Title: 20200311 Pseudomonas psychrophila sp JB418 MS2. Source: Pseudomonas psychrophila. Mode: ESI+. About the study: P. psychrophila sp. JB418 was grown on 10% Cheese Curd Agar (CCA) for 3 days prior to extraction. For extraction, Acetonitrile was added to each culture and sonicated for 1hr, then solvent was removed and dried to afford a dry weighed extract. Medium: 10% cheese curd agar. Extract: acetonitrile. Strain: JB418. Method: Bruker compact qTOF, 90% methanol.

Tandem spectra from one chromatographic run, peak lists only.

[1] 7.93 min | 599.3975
m/z: 146.993; Int: 16
m/z: 187.027; Int: 11
m/z: 238.075; Int: 12
m/z: 308.155; Int: 12
m/z: 309.148; Int: 95
m/z: 310.156; Int: 31
m/z: 325.170; Int: 19
m/z: 327.163; Int: 100
m/z: 341.185; Int: 36
m/z: 342.179; Int: 14

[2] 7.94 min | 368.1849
m/z: 179.058; Int: 18
m/z: 259.065; Int: 18
m/z: 305.126; Int: 26
m/z: 307.137; Int: 100
m/z: 308.139; Int: 19
m/z: 309.153; Int: 89
m/z: 310.157; Int: 19
m/z: 325.143; Int: 49
m/z: 327.165; Int: 49
m/z: 339.170; Int: 25

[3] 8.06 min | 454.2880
m/z: 174.116; Int: 12
m/z: 186.018; Int: 9
m/z: 257.251; Int: 10
m/z: 258.898; Int: 14
m/z: 282.298; Int: 9
m/z: 283.284; Int: 10
m/z: 313.277; Int: 100
m/z: 314.281; Int: 34
m/z: 331.143; Int: 10
m/z: 374.852; Int: 11

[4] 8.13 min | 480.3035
m/z: 145.012; Int: 12
m/z: 162.003; Int: 12
m/z: 170.957; Int: 9
m/z: 188.018; Int: 9
m/z: 308.287; Int: 12
m/z: 322.775; Int: 11
m/z: 339.289; Int: 100
m/z: 340.287; Int: 34
m/z: 358.431; Int: 11
m/z: 387.029; Int: 9

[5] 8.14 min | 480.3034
m/z: 198.994; Int: 13
m/z: 247.238; Int: 13
m/z: 288.938; Int: 13
m/z: 299.087; Int: 13
m/z: 308.283; Int: 18
m/z: 314.820; Int: 14
m/z: 330.853; Int: 14
m/z: 334.328; Int: 12
m/z: 339.288; Int: 100
m/z: 396.804; Int: 12

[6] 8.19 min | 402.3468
m/z: 150.973; Int: 5
m/z: 168.992; Int: 5
m/z: 169.159; Int: 5
m/z: 277.840; Int: 5
m/z: 283.266; Int: 100
m/z: 284.264; Int: 27
m/z: 286.912; Int: 5
m/z: 316.776; Int: 5
m/z: 326.015; Int: 5
m/z: 353.229; Int: 5

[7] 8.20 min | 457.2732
m/z: 158.974; Int: 7
m/z: 165.026; Int: 5
m/z: 215.134; Int: 5
m/z: 287.865; Int: 5
m/z: 298.113; Int: 6
m/z: 313.158; Int: 5
m/z: 315.964; Int: 6
m/z: 330.858; Int: 5
m/z: 352.835; Int: 5
m/z: 457.279; Int: 100

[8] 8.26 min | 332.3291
m/z: 164.868; Int: 9
m/z: 172.865; Int: 8
m/z: 174.918; Int: 7
m/z: 190.876; Int: 17
m/z: 190.990; Int: 8
m/z: 198.874; Int: 8
m/z: 208.879; Int: 13
m/z: 240.269; Int: 100
m/z: 241.274; Int: 10
m/z: 253.086; Int: 6

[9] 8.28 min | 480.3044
m/z: 155.007; Int: 6
m/z: 168.013; Int: 4
m/z: 179.003; Int: 4
m/z: 248.255; Int: 4
m/z: 308.294; Int: 14
m/z: 309.292; Int: 6
m/z: 339.288; Int: 100
m/z: 340.292; Int: 22
m/z: 341.294; Int: 8
m/z: 447.529; Int: 3

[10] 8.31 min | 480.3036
m/z: 157.030; Int: 3
m/z: 167.137; Int: 3
m/z: 173.024; Int: 6
m/z: 247.235; Int: 4
m/z: 247.308; Int: 3
m/z: 265.250; Int: 5
m/z: 308.296; Int: 12
m/z: 339.289; Int: 100
m/z: 340.292; Int: 22
m/z: 441.159; Int: 3

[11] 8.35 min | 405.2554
m/z: 152.911; Int: 36
m/z: 166.001; Int: 34
m/z: 187.878; Int: 34
m/z: 190.887; Int: 41
m/z: 224.892; Int: 36
m/z: 237.845; Int: 35
m/z: 274.956; Int: 34
m/z: 293.159; Int: 100
m/z: 330.922; Int: 37
m/z: 385.336; Int: 37

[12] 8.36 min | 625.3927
m/z: 215.093; Int: 2
m/z: 235.194; Int: 2
m/z: 316.368; Int: 2
m/z: 336.921; Int: 2
m/z: 362.691; Int: 2
m/z: 401.853; Int: 2
m/z: 425.922; Int: 2
m/z: 437.211; Int: 2
m/z: 442.722; Int: 2
m/z: 625.389; Int: 100

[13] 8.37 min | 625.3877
m/z: 156.160; Int: 2
m/z: 162.049; Int: 3
m/z: 201.993; Int: 2
m/z: 229.113; Int: 2
m/z: 311.256; Int: 2
m/z: 392.461; Int: 2
m/z: 454.477; Int: 2
m/z: 483.012; Int: 3
m/z: 527.676; Int: 3
m/z: 625.396; Int: 100

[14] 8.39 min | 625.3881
m/z: 187.159; Int: 3
m/z: 210.116; Int: 2
m/z: 335.187; Int: 2
m/z: 367.744; Int: 3
m/z: 398.796; Int: 2
m/z: 440.986; Int: 2
m/z: 478.995; Int: 2
m/z: 490.789; Int: 2
m/z: 516.286; Int: 2
m/z: 625.391; Int: 100

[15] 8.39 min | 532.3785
m/z: 165.094; Int: 42
m/z: 177.108; Int: 26
m/z: 177.129; Int: 28
m/z: 191.107; Int: 28
m/z: 209.116; Int: 62
m/z: 233.189; Int: 87
m/z: 277.217; Int: 100
m/z: 277.255; Int: 40
m/z: 278.222; Int: 25
m/z: 403.232; Int: 37

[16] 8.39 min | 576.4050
m/z: 147.083; Int: 37
m/z: 165.096; Int: 62
m/z: 177.110; Int: 59
m/z: 233.190; Int: 76
m/z: 234.198; Int: 21
m/z: 234.955; Int: 18
m/z: 277.215; Int: 100
m/z: 278.220; Int: 25
m/z: 321.240; Int: 20
m/z: 529.285; Int: 18

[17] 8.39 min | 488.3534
m/z: 165.092; Int: 48
m/z: 233.188; Int: 100
m/z: 263.904; Int: 14
m/z: 271.182; Int: 15
m/z: 277.215; Int: 74
m/z: 278.211; Int: 15
m/z: 323.006; Int: 15
m/z: 336.165; Int: 15
m/z: 359.204; Int: 18
m/z: 393.363; Int: 15

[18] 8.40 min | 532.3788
m/z: 147.086; Int: 37
m/z: 165.089; Int: 56
m/z: 171.002; Int: 24
m/z: 177.118; Int: 33
m/z: 209.122; Int: 19
m/z: 233.188; Int: 100
m/z: 234.198; Int: 22
m/z: 262.796; Int: 20
m/z: 277.212; Int: 93
m/z: 278.230; Int: 29

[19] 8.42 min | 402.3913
m/z: 149.028; Int: 12
m/z: 150.114; Int: 98
m/z: 199.866; Int: 11
m/z: 247.013; Int: 13
m/z: 265.068; Int: 11
m/z: 270.038; Int: 22
m/z: 283.269; Int: 32
m/z: 359.366; Int: 21
m/z: 382.161; Int: 15
m/z: 402.393; Int: 100

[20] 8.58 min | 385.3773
m/z: 173.093; Int: 9
m/z: 191.121; Int: 7
m/z: 206.945; Int: 7
m/z: 212.016; Int: 7
m/z: 217.854; Int: 7
m/z: 263.821; Int: 7
m/z: 297.296; Int: 13
m/z: 324.325; Int: 100
m/z: 325.328; Int: 29
m/z: 325.353; Int: 16

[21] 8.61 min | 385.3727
m/z: 180.912; Int: 8
m/z: 249.781; Int: 7
m/z: 251.988; Int: 10
m/z: 297.280; Int: 10
m/z: 324.325; Int: 100
m/z: 325.328; Int: 32
m/z: 325.360; Int: 11
m/z: 329.136; Int: 8
m/z: 352.168; Int: 7
m/z: 376.146; Int: 8

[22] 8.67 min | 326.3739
m/z: 172.866; Int: 20
m/z: 186.049; Int: 15
m/z: 186.220; Int: 76
m/z: 187.228; Int: 21
m/z: 190.876; Int: 22
m/z: 195.187; Int: 16
m/z: 201.084; Int: 22
m/z: 300.931; Int: 15
m/z: 318.191; Int: 21
m/z: 326.379; Int: 100

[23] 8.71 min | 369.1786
m/z: 172.004; Int: 7
m/z: 181.990; Int: 6
m/z: 182.030; Int: 7
m/z: 196.083; Int: 6
m/z: 200.046; Int: 6
m/z: 201.863; Int: 12
m/z: 204.997; Int: 7
m/z: 217.873; Int: 6
m/z: 324.327; Int: 100
m/z: 325.339; Int: 21

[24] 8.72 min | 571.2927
m/z: 212.865; Int: 69
m/z: 215.125; Int: 70
m/z: 228.984; Int: 63
m/z: 269.156; Int: 74
m/z: 287.156; Int: 65
m/z: 318.797; Int: 74
m/z: 353.883; Int: 63
m/z: 382.819; Int: 100
m/z: 390.297; Int: 64
m/z: 410.861; Int: 97

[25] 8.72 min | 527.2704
m/z: 149.030; Int: 9
m/z: 204.954; Int: 10
m/z: 246.856; Int: 6
m/z: 321.832; Int: 7
m/z: 341.312; Int: 8
m/z: 342.298; Int: 10
m/z: 391.050; Int: 7
m/z: 414.304; Int: 7
m/z: 524.648; Int: 8
m/z: 527.274; Int: 100

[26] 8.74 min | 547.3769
m/z: 267.154; Int: 9
m/z: 280.856; Int: 9
m/z: 298.830; Int: 13
m/z: 368.849; Int: 10
m/z: 372.043; Int: 9
m/z: 411.172; Int: 10
m/z: 429.964; Int: 10
m/z: 435.894; Int: 9
m/z: 459.259; Int: 9
m/z: 547.382; Int: 100

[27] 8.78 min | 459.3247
m/z: 182.940; Int: 6
m/z: 190.879; Int: 9
m/z: 201.888; Int: 6
m/z: 211.960; Int: 6
m/z: 235.843; Int: 10
m/z: 334.826; Int: 8
m/z: 415.846; Int: 7
m/z: 431.884; Int: 6
m/z: 457.264; Int: 9
m/z: 459.330; Int: 100

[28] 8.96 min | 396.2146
m/z: 179.052; Int: 15
m/z: 333.153; Int: 15
m/z: 335.165; Int: 75
m/z: 336.180; Int: 25
m/z: 337.180; Int: 100
m/z: 338.183; Int: 14
m/z: 353.181; Int: 29
m/z: 355.193; Int: 65
m/z: 367.193; Int: 14
m/z: 369.209; Int: 40

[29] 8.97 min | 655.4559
m/z: 335.169; Int: 9
m/z: 336.176; Int: 16
m/z: 337.182; Int: 93
m/z: 338.182; Int: 27
m/z: 339.185; Int: 9
m/z: 354.196; Int: 14
m/z: 355.194; Int: 100
m/z: 356.196; Int: 30
m/z: 369.210; Int: 40
m/z: 370.210; Int: 10

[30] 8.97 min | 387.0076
m/z: 172.118; Int: 100
m/z: 173.105; Int: 15
m/z: 203.961; Int: 16
m/z: 257.147; Int: 15
m/z: 327.226; Int: 24
m/z: 345.237; Int: 32
m/z: 363.257; Int: 28
m/z: 377.265; Int: 29
m/z: 385.291; Int: 22
m/z: 387.011; Int: 34

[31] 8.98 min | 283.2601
m/z: 147.004; Int: 14
m/z: 149.135; Int: 100
m/z: 151.152; Int: 14
m/z: 153.131; Int: 59
m/z: 153.194; Int: 11
m/z: 161.009; Int: 12
m/z: 163.153; Int: 42
m/z: 166.993; Int: 15
m/z: 167.147; Int: 45
m/z: 181.164; Int: 18

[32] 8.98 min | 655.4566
m/z: 146.992; Int: 10
m/z: 336.173; Int: 24
m/z: 337.181; Int: 98
m/z: 338.190; Int: 24
m/z: 353.193; Int: 8
m/z: 354.193; Int: 11
m/z: 355.193; Int: 100
m/z: 356.195; Int: 25
m/z: 369.209; Int: 46
m/z: 370.211; Int: 14

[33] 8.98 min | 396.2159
m/z: 259.062; Int: 16
m/z: 335.168; Int: 90
m/z: 336.174; Int: 27
m/z: 337.181; Int: 100
m/z: 338.181; Int: 24
m/z: 353.178; Int: 27
m/z: 355.193; Int: 81
m/z: 356.194; Int: 24
m/z: 367.190; Int: 17
m/z: 369.206; Int: 29

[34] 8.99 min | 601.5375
m/z: 149.137; Int: 8
m/z: 153.126; Int: 10
m/z: 163.152; Int: 15
m/z: 185.153; Int: 13
m/z: 191.182; Int: 17
m/z: 247.237; Int: 36
m/z: 265.253; Int: 50
m/z: 266.251; Int: 10
m/z: 283.261; Int: 100
m/z: 284.269; Int: 13

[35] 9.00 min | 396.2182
m/z: 333.151; Int: 35
m/z: 335.167; Int: 94
m/z: 336.181; Int: 36
m/z: 337.179; Int: 100
m/z: 338.179; Int: 24
m/z: 353.179; Int: 41
m/z: 354.189; Int: 37
m/z: 355.190; Int: 92
m/z: 367.190; Int: 41
m/z: 369.211; Int: 41

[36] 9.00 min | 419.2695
m/z: 162.879; Int: 65
m/z: 165.017; Int: 100
m/z: 181.957; Int: 58
m/z: 217.946; Int: 64
m/z: 266.846; Int: 63
m/z: 293.133; Int: 75
m/z: 327.178; Int: 69
m/z: 333.155; Int: 92
m/z: 335.175; Int: 63
m/z: 369.211; Int: 65

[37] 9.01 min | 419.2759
m/z: 165.021; Int: 19
m/z: 184.077; Int: 6
m/z: 226.946; Int: 5
m/z: 259.831; Int: 5
m/z: 265.050; Int: 8
m/z: 269.166; Int: 6
m/z: 293.131; Int: 12
m/z: 314.056; Int: 9
m/z: 371.240; Int: 5
m/z: 419.281; Int: 100

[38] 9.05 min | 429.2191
m/z: 169.083; Int: 12
m/z: 264.017; Int: 13
m/z: 311.296; Int: 100
m/z: 312.299; Int: 15
m/z: 317.095; Int: 12
m/z: 337.178; Int: 26
m/z: 353.194; Int: 17
m/z: 355.193; Int: 17
m/z: 370.168; Int: 14
m/z: 371.185; Int: 15

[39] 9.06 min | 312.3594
m/z: 147.971; Int: 8
m/z: 160.975; Int: 7
m/z: 161.096; Int: 7
m/z: 169.018; Int: 9
m/z: 198.898; Int: 7
m/z: 199.873; Int: 7
m/z: 202.874; Int: 10
m/z: 209.144; Int: 7
m/z: 241.127; Int: 10
m/z: 312.359; Int: 100

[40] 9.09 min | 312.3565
m/z: 156.991; Int: 71
m/z: 157.011; Int: 58
m/z: 159.116; Int: 91
m/z: 179.834; Int: 57
m/z: 179.914; Int: 65
m/z: 187.023; Int: 64
m/z: 191.013; Int: 58
m/z: 200.879; Int: 58
m/z: 225.040; Int: 100
m/z: 269.778; Int: 60

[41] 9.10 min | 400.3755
m/z: 148.986; Int: 13
m/z: 149.026; Int: 17
m/z: 150.113; Int: 10
m/z: 169.029; Int: 11
m/z: 214.944; Int: 10
m/z: 283.263; Int: 14
m/z: 283.316; Int: 10
m/z: 311.294; Int: 100
m/z: 312.296; Int: 27
m/z: 313.295; Int: 12

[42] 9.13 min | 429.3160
m/z: 163.018; Int: 7
m/z: 244.838; Int: 7
m/z: 311.291; Int: 69
m/z: 313.350; Int: 8
m/z: 315.080; Int: 15
m/z: 329.063; Int: 7
m/z: 353.170; Int: 7
m/z: 371.204; Int: 8
m/z: 388.086; Int: 11
m/z: 429.317; Int: 100

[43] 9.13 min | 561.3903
m/z: 150.993; Int: 8
m/z: 274.958; Int: 8
m/z: 373.787; Int: 8
m/z: 383.804; Int: 9
m/z: 421.195; Int: 8
m/z: 427.694; Int: 8
m/z: 451.288; Int: 9
m/z: 483.026; Int: 8
m/z: 489.778; Int: 10
m/z: 561.393; Int: 100

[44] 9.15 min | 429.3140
m/z: 209.003; Int: 3
m/z: 248.889; Int: 3
m/z: 259.968; Int: 3
m/z: 311.292; Int: 23
m/z: 312.294; Int: 3
m/z: 315.091; Int: 4
m/z: 335.176; Int: 2
m/z: 370.168; Int: 2
m/z: 371.172; Int: 3
m/z: 429.316; Int: 100

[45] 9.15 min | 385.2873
m/z: 165.025; Int: 14
m/z: 172.001; Int: 15
m/z: 204.871; Int: 13
m/z: 217.097; Int: 14
m/z: 289.968; Int: 14
m/z: 294.317; Int: 26
m/z: 294.898; Int: 13
m/z: 308.829; Int: 15
m/z: 344.141; Int: 20
m/z: 385.289; Int: 100

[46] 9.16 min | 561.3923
m/z: 151.005; Int: 12
m/z: 252.825; Int: 14
m/z: 264.866; Int: 12
m/z: 294.052; Int: 14
m/z: 318.898; Int: 13
m/z: 352.262; Int: 13
m/z: 358.658; Int: 14
m/z: 433.336; Int: 11
m/z: 492.792; Int: 11
m/z: 561.388; Int: 100

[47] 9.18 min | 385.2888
m/z: 150.036; Int: 17
m/z: 169.023; Int: 13
m/z: 186.142; Int: 12
m/z: 188.977; Int: 13
m/z: 196.931; Int: 12
m/z: 233.836; Int: 12
m/z: 242.206; Int: 15
m/z: 295.310; Int: 15
m/z: 326.104; Int: 12
m/z: 385.291; Int: 100

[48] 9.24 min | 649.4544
m/z: 295.145; Int: 6
m/z: 327.108; Int: 6
m/z: 376.356; Int: 6
m/z: 387.905; Int: 6
m/z: 396.240; Int: 7
m/z: 455.171; Int: 8
m/z: 481.214; Int: 6
m/z: 506.345; Int: 8
m/z: 510.349; Int: 7
m/z: 649.461; Int: 100

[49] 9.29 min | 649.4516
m/z: 253.879; Int: 100
m/z: 275.065; Int: 80
m/z: 348.825; Int: 87
m/z: 395.399; Int: 85
m/z: 414.175; Int: 79
m/z: 435.132; Int: 75
m/z: 454.356; Int: 86
m/z: 463.863; Int: 76
m/z: 508.048; Int: 77
m/z: 537.859; Int: 96

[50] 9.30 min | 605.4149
m/z: 196.067; Int: 3
m/z: 206.041; Int: 3
m/z: 233.182; Int: 2
m/z: 246.866; Int: 3
m/z: 276.941; Int: 2
m/z: 318.804; Int: 3
m/z: 386.473; Int: 3
m/z: 445.343; Int: 2
m/z: 510.020; Int: 3
m/z: 605.422; Int: 100

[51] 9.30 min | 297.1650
m/z: 153.126; Int: 67
m/z: 155.143; Int: 47
m/z: 165.015; Int: 47
m/z: 169.123; Int: 42
m/z: 176.995; Int: 53
m/z: 183.137; Int: 49
m/z: 221.938; Int: 43
m/z: 251.245; Int: 82
m/z: 256.266; Int: 67
m/z: 279.240; Int: 100

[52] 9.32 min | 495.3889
m/z: 145.898; Int: 13
m/z: 155.113; Int: 13
m/z: 171.136; Int: 14
m/z: 190.006; Int: 13
m/z: 203.111; Int: 14
m/z: 271.036; Int: 13
m/z: 289.316; Int: 23
m/z: 363.042; Int: 15
m/z: 369.222; Int: 13
m/z: 493.317; Int: 100

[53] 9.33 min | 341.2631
m/z: 147.992; Int: 41
m/z: 172.119; Int: 55
m/z: 172.897; Int: 37
m/z: 184.075; Int: 45
m/z: 190.978; Int: 42
m/z: 208.860; Int: 47
m/z: 225.036; Int: 47
m/z: 242.893; Int: 48
m/z: 280.262; Int: 100
m/z: 298.276; Int: 72

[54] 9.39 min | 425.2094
m/z: 150.984; Int: 19
m/z: 201.049; Int: 24
m/z: 207.065; Int: 30
m/z: 274.803; Int: 17
m/z: 281.132; Int: 100
m/z: 309.133; Int: 31
m/z: 312.953; Int: 18
m/z: 365.197; Int: 79
m/z: 417.242; Int: 17
m/z: 425.216; Int: 59

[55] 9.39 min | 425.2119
m/z: 207.061; Int: 30
m/z: 281.134; Int: 75
m/z: 281.168; Int: 11
m/z: 282.143; Int: 25
m/z: 309.127; Int: 26
m/z: 310.129; Int: 12
m/z: 327.141; Int: 18
m/z: 365.190; Int: 100
m/z: 366.200; Int: 28
m/z: 383.191; Int: 10

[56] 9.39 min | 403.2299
m/z: 157.017; Int: 54
m/z: 158.024; Int: 6
m/z: 162.905; Int: 4
m/z: 163.103; Int: 4
m/z: 171.026; Int: 11
m/z: 185.082; Int: 100
m/z: 186.087; Int: 10
m/z: 189.045; Int: 8
m/z: 250.928; Int: 4
m/z: 283.261; Int: 5

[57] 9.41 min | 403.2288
m/z: 147.028; Int: 4
m/z: 157.014; Int: 45
m/z: 158.019; Int: 6
m/z: 171.035; Int: 14
m/z: 185.083; Int: 100
m/z: 186.086; Int: 11
m/z: 203.101; Int: 3
m/z: 213.074; Int: 4
m/z: 217.039; Int: 5
m/z: 283.263; Int: 5

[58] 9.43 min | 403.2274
m/z: 157.016; Int: 55
m/z: 161.052; Int: 7
m/z: 171.027; Int: 13
m/z: 185.083; Int: 100
m/z: 186.083; Int: 6
m/z: 187.086; Int: 5
m/z: 189.052; Int: 5
m/z: 283.259; Int: 5
m/z: 286.754; Int: 5
m/z: 298.007; Int: 5

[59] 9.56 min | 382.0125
m/z: 144.953; Int: 43
m/z: 168.012; Int: 24
m/z: 172.118; Int: 61
m/z: 178.938; Int: 100
m/z: 179.940; Int: 23
m/z: 180.933; Int: 46
m/z: 186.025; Int: 28
m/z: 196.947; Int: 46
m/z: 210.963; Int: 21
m/z: 212.962; Int: 31

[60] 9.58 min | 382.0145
m/z: 144.953; Int: 44
m/z: 146.948; Int: 30
m/z: 164.984; Int: 14
m/z: 172.120; Int: 21
m/z: 178.938; Int: 100
m/z: 180.935; Int: 32
m/z: 196.949; Int: 18
m/z: 198.941; Int: 21
m/z: 205.005; Int: 15
m/z: 226.049; Int: 13
